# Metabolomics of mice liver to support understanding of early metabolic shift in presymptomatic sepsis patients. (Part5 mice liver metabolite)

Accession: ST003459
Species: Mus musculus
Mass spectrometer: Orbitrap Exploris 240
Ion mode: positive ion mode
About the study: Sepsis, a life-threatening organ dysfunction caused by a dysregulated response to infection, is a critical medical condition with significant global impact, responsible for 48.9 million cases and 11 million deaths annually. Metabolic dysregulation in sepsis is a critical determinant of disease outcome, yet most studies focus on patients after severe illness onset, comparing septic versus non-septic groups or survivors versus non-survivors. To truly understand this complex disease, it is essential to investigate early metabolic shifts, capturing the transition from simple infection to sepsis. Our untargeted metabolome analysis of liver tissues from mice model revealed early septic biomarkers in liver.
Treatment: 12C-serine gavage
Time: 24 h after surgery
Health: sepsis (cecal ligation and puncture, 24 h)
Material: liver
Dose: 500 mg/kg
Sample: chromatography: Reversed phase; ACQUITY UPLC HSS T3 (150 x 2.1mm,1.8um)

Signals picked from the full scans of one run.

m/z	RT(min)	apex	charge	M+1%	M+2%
103.075	12.87	7.9e4	-	-	-
434.853	12.87	7.4e4	-	-	-
543.841	12.91	7.9e4	-	-	-
452.394	12.92	3.5e5	1	28	-
304.261	12.92	2.8e5	-	-	-
408.368	12.93	1.5e5	-	-	-
233.175	12.93	8.5e4	-	-	-
513.322	12.94	1.1e5	-	-	-
672.526	12.94	1.1e5	-	-	-
213.160	12.94	9.3e4	-	-	-
327.078	12.94	8.4e4	-	-	-
624.236	12.97	8.6e4	-	-	-
495.224	12.98	9.3e4	-	-	-
521.829	12.98	8.5e4	-	-	-
628.500	12.99	2.1e5	-	-	-
393.278	12.99	1.5e5	-	-	-
472.780	12.99	8.0e4	-	-	-
163.075	12.99	7.5e4	-	-	-
362.326	13.00	5.9e5	1	24	-
237.221	13.00	1.0e5	-	-	-
189.112	13.00	9.3e4	-	-	-
269.211	13.00	7.9e4	-	-	-
197.154	13.00	7.9e4	-	-	-
199.133	13.00	7.8e4	-	-	-
239.237	13.01	6.5e5	1	18	-
374.307	13.01	5.1e5	1	22	-
379.262	13.01	2.3e5	-	-	-
388.323	13.01	2.2e5	-	-	-
806.569	13.01	2.1e5	-	-	-
357.280	13.01	1.7e5	-	-	-
257.247	13.01	1.5e5	-	-	-
691.530	13.01	1.1e5	-	-	-
431.209	13.01	1.0e5	-	-	-
85.101	13.01	1.0e5	-	-	-
279.232	13.01	8.4e4	-	-	-
131.070	13.01	7.9e4	-	-	-
70.073	13.01	7.9e4	-	-	-
373.311	13.02	1.5e5	-	-	-
395.236	13.02	9.0e4	-	-	-
397.272	13.02	8.5e4	-	-	-
88.022	13.02	8.4e4	-	-	-
193.122	13.02	7.7e4	-	-	-
183.138	13.03	8.6e4	-	-	-
253.180	13.03	7.7e4	-	-	-
97.101	13.04	7.9e4	-	-	-
503.822	13.05	3.3e5	-	-	-
270.279	13.05	1.3e5	-	-	-
193.143	13.05	8.8e4	-	-	-
477.302	13.05	8.3e4	-	-	-
600.698	13.07	7.9e4	-	-	-
557.348	13.08	8.0e4	-	-	-
540.447	13.10	2.3e5	1	35	-
485.811	13.12	9.0e5	-	-	-
503.822	13.12	5.1e5	-	-	-
129.055	13.12	9.3e4	-	-	-
357.300	13.12	8.5e4	-	-	-
213.160	13.12	8.4e4	-	-	-
716.552	13.12	8.2e4	-	-	-
429.369	13.12	7.5e4	-	-	-
469.295	13.12	7.5e4	-	-	-
379.282	13.13	9.0e4	-	-	-
564.359	13.13	7.4e4	-	-	-
213.185	13.15	7.4e4	-	-	-
672.525	13.17	1.2e5	-	-	-
587.366	13.17	1.1e5	-	-	-
87.077	13.19	2.3e5	-	-	-
628.499	13.20	1.8e5	-	-	-
503.799	13.20	7.4e4	-	-	-
394.352	13.22	7.7e4	-	-	-
408.368	13.23	1.1e5	-	-	-
701.410	13.23	1.1e5	-	-	-
631.393	13.23	8.2e4	-	-	-
503.821	13.24	5.3e5	-	-	-
471.796	13.24	3.5e5	-	-	-
470.812	13.24	2.3e5	-	-	-
331.889	13.24	9.1e4	-	-	-
103.050	13.25	7.6e4	-	-	-
584.473	13.27	2.3e5	1	40	-
313.310	13.29	7.9e4	-	-	-
653.407	13.30	7.4e4	-	-	-
491.309	13.31	9.3e4	-	-	-
540.447	13.33	2.9e5	1	30	-
656.494	13.33	8.4e4	-	-	-
427.378	13.34	8.5e4	-	-	-
579.361	13.34	7.5e4	-	-	-
229.143	13.36	7.6e4	-	-	-
496.421	13.38	2.8e5	-	-	-
337.272	13.38	7.9e4	-	-	-
346.274	13.39	1.4e5	-	-	-
246.863	13.39	8.4e4	-	-	-
294.920	13.41	7.1e5	-	-	-
471.795	13.41	4.7e5	-	-	-
470.812	13.41	4.3e5	-	-	-
507.793	13.41	3.6e5	-	-	-
521.773	13.41	3.0e5	-	-	-
193.970	13.41	1.0e5	-	-	-
497.424	13.42	8.1e4	-	-	-
612.468	13.43	9.7e4	-	-	-
285.298	13.43	8.2e4	-	-	-
158.962	13.44	8.3e4	-	-	-
452.395	13.45	2.3e5	-	-	-
408.368	13.45	1.0e5	-	-	-
477.301	13.45	7.5e4	-	-	-
300.290	13.46	7.6e4	-	-	-
573.358	13.47	8.7e4	-	-	-
565.855	13.47	7.5e4	-	-	-
807.573	13.49	1.6e5	-	-	-
568.442	13.50	1.1e5	-	-	-
521.829	13.50	1.0e5	-	-	-
89.085	13.50	9.0e4	-	-	-
716.436	13.53	8.9e4	-	-	-
471.796	13.54	6.7e5	-	-	-
470.812	13.54	5.4e5	-	-	-
483.816	13.54	5.1e5	-	-	-
507.793	13.54	5.0e5	-	-	-
87.079	13.54	4.6e5	-	-	-
294.920	13.54	4.1e5	-	-	-
521.772	13.54	4.0e5	-	-	-
427.391	13.54	1.9e5	-	-	-
502.839	13.54	1.2e5	-	-	-
380.337	13.54	7.7e4	-	-	-
517.778	13.55	9.0e4	-	-	-
481.891	13.55	8.4e4	-	-	-
270.279	13.55	8.0e4	-	-	-
148.977	13.57	1.9e5	-	-	-
181.987	13.57	1.7e5	-	-	-
303.289	13.57	1.4e5	-	-	-
135.117	13.57	9.3e4	-	-	-
89.964	13.57	8.8e4	-	-	-
319.284	13.57	7.6e4	-	-	-
524.416	13.59	1.3e5	-	-	-
543.842	13.59	7.5e4	-	-	-
213.185	13.61	9.6e4	-	-	-
366.373	13.64	2.5e5	-	-	-
702.214	13.64	9.7e4	1	66	-
716.552	13.64	9.5e4	-	-	-
111.080	13.64	7.6e4	-	-	-
557.348	13.65	8.7e4	-	-	-
744.552	13.66	8.4e4	-	-	-
631.392	13.66	7.9e4	-	-	-
491.309	13.68	9.3e4	-	-	-
139.112	13.69	8.2e4	-	-	-
480.390	13.70	1.3e5	-	-	-
672.525	13.70	1.2e5	-	-	-
477.301	13.70	9.0e4	-	-	-
804.489	13.72	8.2e4	-	-	-
139.075	13.75	8.4e4	-	-	-
448.350	13.75	8.0e4	-	-	-
628.499	13.77	1.4e5	1	41	-
253.180	13.77	7.8e4	-	-	-
760.583	13.78	1.1e5	-	-	-
150.027	13.78	7.7e4	-	-	-
379.282	13.79	1.2e5	-	-	-
281.246	13.80	1.5e5	-	-	-
760.463	13.80	7.4e4	-	-	-
340.394	13.81	1.2e5	-	-	-
143.070	13.81	7.8e4	-	-	-
319.284	13.81	7.6e4	-	-	-
99.080	13.82	8.0e4	-	-	-
369.384	13.82	7.4e4	-	-	-
584.473	13.83	2.3e5	1	32	-
269.211	13.87	7.9e4	-	-	-
601.374	13.88	8.1e4	-	-	-
415.211	13.88	7.8e4	-	-	-
440.869	13.88	7.7e4	-	-	-
540.447	13.89	2.8e5	1	31	-
207.174	13.89	8.2e4	-	-	-
152.969	13.89	8.0e4	-	-	-
469.295	13.90	8.7e4	-	-	-
503.799	13.90	8.0e4	-	-	-
570.458	13.90	7.4e4	-	-	-
543.842	13.91	8.4e4	-	-	-
172.170	13.91	8.1e4	-	-	-
308.295	13.93	9.9e4	-	-	-
489.314	13.94	9.6e4	-	-	-
496.421	13.98	3.1e5	1	28	-
565.855	14.01	8.3e4	-	-	-
619.527	14.01	8.0e4	-	-	-
359.243	14.01	7.4e4	-	-	-
491.309	14.02	8.3e4	-	-	-
452.395	14.04	2.9e5	1	25	-
257.248	14.04	7.9e4	-	-	-
568.442	14.05	8.5e4	-	-	-
123.055	14.06	7.4e4	-	-	-
303.289	14.09	2.5e5	-	-	-
391.342	14.09	9.5e4	-	-	-
408.368	14.10	2.0e5	1	32	-
177.956	14.11	7.4e4	-	-	-
347.316	14.12	1.4e5	-	-	-
518.369	14.12	9.8e4	-	-	-
296.899	14.12	8.1e4	-	-	-
671.236	14.12	7.4e4	-	-	-
655.262	14.13	1.6e5	-	-	-
297.279	14.14	1.6e5	-	-	-
364.342	14.14	1.6e5	-	-	-
337.272	14.14	8.9e4	-	-	-
518.813	14.14	7.7e4	-	-	-
654.259	14.16	5.6e5	-	-	-
649.303	14.16	3.1e5	-	-	-
670.233	14.16	2.5e5	-	-	-
369.384	14.16	8.5e4	-	-	-
434.852	14.16	8.3e4	-	-	-
521.829	14.17	8.8e4	-	-	-
422.311	14.17	8.1e4	-	-	-
554.410	14.19	8.2e4	-	-	-
394.352	14.19	7.5e4	-	-	-
185.154	14.20	7.8e4	-	-	-
272.258	14.21	8.0e4	-	-	-
144.983	14.21	7.7e4	-	-	-
359.243	14.22	9.6e4	-	-	-
163.977	14.23	8.6e5	-	-	-
507.793	14.23	6.8e5	-	-	-
521.773	14.23	5.6e5	-	-	-
469.799	14.23	4.2e5	-	-	-
149.961	14.23	3.1e5	-	-	-
632.277	14.23	2.6e5	-	-	-
502.838	14.23	2.3e5	-	-	-
548.452	14.23	2.0e5	-	-	-
181.987	14.23	1.9e5	-	-	-
148.977	14.23	1.3e5	-	-	-
517.778	14.23	1.0e5	-	-	-
579.361	14.23	1.0e5	-	-	-
267.195	14.23	1.0e5	-	-	-
631.392	14.23	9.3e4	-	-	-
469.296	14.23	8.7e4	-	-	-
716.437	14.23	8.6e4	-	-	-
513.416	14.23	7.9e4	-	-	-
570.458	14.23	7.9e4	-	-	-
174.962	14.24	9.1e4	-	-	-
237.185	14.24	7.7e4	-	-	-
135.117	14.24	7.7e4	-	-	-
127.075	14.24	7.6e4	-	-	-
190.988	14.24	7.5e4	-	-	-
291.195	14.25	7.9e4	-	-	-
481.817	14.27	2.5e5	-	-	-
650.307	14.27	9.6e4	-	-	-
477.301	14.27	8.7e4	-	-	-
744.455	14.27	7.8e4	-	-	-
439.379	14.27	7.7e4	-	-	-
684.203	14.28	8.0e4	-	-	-
125.032	14.28	8.0e4	-	-	-
587.868	14.29	8.0e4	-	-	-
557.348	14.31	9.4e4	-	-	-
269.211	14.31	8.9e4	-	-	-
601.375	14.32	8.1e4	-	-	-
579.361	14.34	8.5e4	-	-	-
315.134	14.35	7.9e4	-	-	-
457.329	14.36	8.4e4	-	-	-
471.795	14.37	7.2e5	-	-	-
507.793	14.37	6.0e5	-	-	-
521.773	14.37	5.6e5	-	-	-
470.812	14.37	5.3e5	-	-	-
294.920	14.37	3.4e5	-	-	-
517.778	14.37	9.8e4	-	-	-
337.272	14.39	7.5e4	-	-	-
506.191	14.40	7.7e4	-	-	-
229.143	14.41	1.0e5	-	-	-
481.891	14.43	7.7e4	-	-	-
341.268	14.43	7.6e4	-	-	-
475.173	14.44	9.4e4	-	-	-
213.160	14.44	8.8e4	-	-	-
371.226	14.44	8.6e4	-	-	-
117.018	14.44	7.9e4	-	-	-
491.309	14.45	8.1e4	-	-	-
535.335	14.46	1.0e5	-	-	-
210.110	14.46	7.5e4	-	-	-
213.185	14.47	8.4e4	-	-	-
397.272	14.47	7.9e4	-	-	-
356.279	14.48	1.7e5	-	-	-
700.261	14.49	7.7e4	-	-	-
285.206	14.52	7.6e4	-	-	-
518.812	14.52	7.5e4	-	-	-
103.050	14.54	7.4e4	-	-	-
365.303	14.55	8.8e4	-	-	-
230.890	14.57	7.7e4	-	-	-
804.490	14.58	8.1e4	-	-	-
144.983	14.59	8.5e4	-	-	-
197.117	14.59	8.3e4	-	-	-
334.308	14.61	1.2e5	-	-	-
491.309	14.62	7.9e4	-	-	-
97.101	14.67	8.3e4	-	-	-
556.443	14.67	7.8e4	-	-	-
199.133	14.67	7.6e4	-	-	-
111.080	14.68	8.1e4	-	-	-
237.221	14.68	7.4e4	-	-	-
470.812	14.72	7.8e4	-	-	-
565.855	14.73	7.6e4	-	-	-
367.281	14.77	1.1e5	-	-	-
431.777	14.80	7.6e4	-	-	-
489.314	14.82	7.4e4	-	-	-
84.044	14.83	7.4e4	-	-	-
412.378	14.84	3.0e5	1	31	-
183.174	14.84	8.0e4	-	-	-
187.096	14.85	8.1e4	-	-	-
491.309	14.85	7.5e4	-	-	-
369.384	14.87	7.9e4	-	-	-
485.811	14.89	8.1e5	-	-	-
470.812	14.89	2.0e5	-	-	-
467.301	14.89	8.4e4	-	-	-
242.212	14.89	8.4e4	-	-	-
723.589	14.89	7.5e4	-	-	-
503.822	14.92	4.6e5	-	-	-
507.793	14.92	2.5e5	-	-	-
628.195	14.92	2.4e5	-	-	-
287.269	14.92	7.8e4	-	-	-
305.245	14.93	8.1e4	-	-	-
